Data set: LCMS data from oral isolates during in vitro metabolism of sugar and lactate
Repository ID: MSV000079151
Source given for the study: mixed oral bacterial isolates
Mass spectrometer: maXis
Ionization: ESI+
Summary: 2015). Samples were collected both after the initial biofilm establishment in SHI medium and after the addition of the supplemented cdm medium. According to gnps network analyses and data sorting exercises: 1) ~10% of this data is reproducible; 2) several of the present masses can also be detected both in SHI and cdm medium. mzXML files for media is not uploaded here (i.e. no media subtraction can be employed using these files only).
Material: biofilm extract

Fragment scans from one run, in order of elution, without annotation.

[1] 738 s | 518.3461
m/z & интенсивность \\
150.1311 & 27 \\
158.9654 & 23 \\
241.0456 & 27 \\
312.9836 & 23 \\
367.8681 & 24 \\
384.2346 & 23 \\
405.2407 & 24 \\
442.2921 & 28 \\
452.3477 & 23 \\
462.3323 & 22 \\
477.3265 & 23 \\
515.3898 & 70 \\
516.3926 & 30 \\
518.3421 & 1000 \\

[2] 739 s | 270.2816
m/z & интенсивность \\
105.0682 & 124 \\
109.0990 & 125 \\
133.9678 & 108 \\
135.0003 & 141 \\
145.0971 & 103 \\
147.1178 & 101 \\
159.1154 & 101 \\
177.1583 & 118 \\
187.1521 & 101 \\
191.1015 & 103 \\
229.1879 & 192 \\
233.1336 & 129 \\
251.2333 & 101 \\
270.2790 & 1000 \\

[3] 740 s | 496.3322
m/z & интенсивность \\
133.0898 & 65 \\
177.1160 & 67 \\
209.1033 & 61 \\
302.9222 & 51 \\
427.2993 & 55 \\
449.2578 & 61 \\
457.3222 & 54 \\
471.8076 & 57 \\
474.2055 & 65 \\
485.8430 & 53 \\
493.3255 & 65 \\
493.8232 & 70 \\
494.5655 & 108 \\
496.3289 & 1000 \\

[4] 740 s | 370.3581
m/z & интенсивность \\
109.0990 & 422 \\
119.0866 & 422 \\
137.1342 & 274 \\
147.1194 & 577 \\
159.1135 & 396 \\
161.1323 & 526 \\
203.1772 & 304 \\
207.2082 & 341 \\
243.2105 & 363 \\
257.2242 & 252 \\
291.2665 & 248 \\
301.2150 & 385 \\
368.4247 & 304 \\
370.3541 & 1000 \\

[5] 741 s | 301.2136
m/z & интенсивность \\
121.1025 & 65 \\
145.1234 & 65 \\
201.1850 & 62 \\
239.2391 & 200 \\
240.1905 & 68 \\
240.2397 & 155 \\
257.2459 & 121 \\
258.2476 & 396 \\
259.2536 & 145 \\
260.2558 & 110 \\
275.2569 & 85 \\
276.2588 & 133 \\
283.1719 & 68 \\
301.2106 & 1000 \\

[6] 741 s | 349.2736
m/z & интенсивность \\
97.0979 & 123 \\
109.0980 & 65 \\
157.0891 & 62 \\
185.0047 & 55 \\
229.1849 & 52 \\
267.2695 & 67 \\
289.2495 & 72 \\
302.2092 & 53 \\
309.2186 & 205 \\
310.2202 & 84 \\
341.2437 & 59 \\
347.1291 & 65 \\
347.1958 & 63 \\
349.2713 & 1000 \\

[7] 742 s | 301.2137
m/z & интенсивность \\
103.0744 & 77 \\
111.0800 & 71 \\
133.1123 & 72 \\
150.0946 & 69 \\
171.1103 & 67 \\
178.1690 & 79 \\
257.2463 & 87 \\
258.1699 & 97 \\
258.2502 & 221 \\
258.9763 & 84 \\
276.2621 & 117 \\
277.2602 & 76 \\
299.3134 & 71 \\
301.2115 & 1000 \\

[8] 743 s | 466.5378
m/z & интенсивность \\
179.0441 & 88 \\
200.1419 & 72 \\
213.1169 & 63 \\
262.9407 & 70 \\
273.1383 & 70 \\
314.2384 & 62 \\
319.2644 & 76 \\
380.1378 & 59 \\
423.1093 & 63 \\
436.8345 & 68 \\
443.1674 & 70 \\
447.3079 & 65 \\
464.3211 & 61 \\
466.5342 & 1000 \\

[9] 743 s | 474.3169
m/z & интенсивность \\
172.1115 & 28 \\
213.1633 & 25 \\
305.7135 & 30 \\
323.1379 & 25 \\
343.2282 & 36 \\
349.2458 & 31 \\
379.3040 & 30 \\
403.9957 & 25 \\
413.3415 & 33 \\
417.1659 & 25 \\
431.1710 & 26 \\
435.2595 & 39 \\
471.8032 & 25 \\
474.3160 & 1000 \\

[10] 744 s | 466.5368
m/z & интенсивность \\
166.0997 & 143 \\
173.0737 & 92 \\
197.0876 & 97 \\
268.8695 & 108 \\
294.2290 & 107 \\
295.1378 & 90 \\
324.2480 & 127 \\
337.1094 & 103 \\
381.8626 & 110 \\
391.1274 & 103 \\
405.2368 & 88 \\
423.3264 & 92 \\
443.8213 & 125 \\
466.5331 & 1000 \\

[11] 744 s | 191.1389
m/z & интенсивность \\
109.9398 & 90 \\
117.0567 & 122 \\
120.9843 & 116 \\
125.9844 & 129 \\
130.9986 & 86 \\
134.0960 & 348 \\
145.0755 & 107 \\
146.0744 & 94 \\
149.1190 & 300 \\
150.1317 & 114 \\
163.1276 & 105 \\
163.2013 & 139 \\
174.1225 & 99 \\
189.1391 & 1000 \\

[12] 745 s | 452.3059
m/z & интенсивность \\
135.1151 & 55 \\
158.9654 & 47 \\
260.9530 & 47 \\
302.7941 & 47 \\
307.2605 & 61 \\
313.1421 & 75 \\
329.1797 & 46 \\
346.8955 & 49 \\
370.2999 & 56 \\
404.8282 & 52 \\
412.3141 & 57 \\
447.0133 & 51 \\
450.3690 & 102 \\
452.3036 & 1000 \\
